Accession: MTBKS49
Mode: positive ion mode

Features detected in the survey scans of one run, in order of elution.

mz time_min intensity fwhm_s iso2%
723.438 14.71 6.3e1 12 -
764.480 14.71 5.8e1 7 -
264.861 14.71 5.6e1 7 -
833.416 14.72 1.3e2 7 -
835.429 14.72 1.1e2 17 -
671.267 14.72 1.0e2 4 -
843.481 14.72 6.8e1 3 -
768.486 14.72 6.5e1 6 -
293.229 14.72 5.7e1 9 -
389.174 14.73 1.7e2 11 -
786.431 14.73 9.5e1 8 -
797.498 14.73 9.1e1 3 -
390.176 14.73 7.9e1 7 -
533.367 14.73 5.5e1 12 -
808.500 14.74 1.5e2 10 -
763.480 14.74 7.6e1 6 -
689.289 14.74 7.3e1 7 -
643.261 14.74 6.0e1 3 -
643.443 14.75 1.5e2 16 -
722.434 14.75 1.2e2 5 -
984.573 14.75 8.4e1 24 -
222.179 14.76 1.9e2 12 -
310.232 14.76 1.4e2 12 -
278.242 14.76 1.3e2 5 -
263.178 14.76 9.8e1 7 -
809.492 14.76 8.3e1 6 -
740.468 14.76 5.7e1 7 -
746.434 14.76 9.0e1 6 -
773.398 14.76 7.7e1 7 -
961.573 14.76 7.0e1 7 -
756.509 14.76 5.7e1 4 -
687.281 14.77 1.8e2 13 -
671.276 14.77 9.8e1 10 -
712.430 14.77 6.7e1 11 -
823.372 14.77 6.2e1 5 -
842.544 14.77 6.1e1 6 -
820.474 14.78 1.7e2 15 -
602.426 14.78 8.2e1 33 -
733.378 14.78 7.1e1 10 -
641.282 14.79 8.0e1 5 -
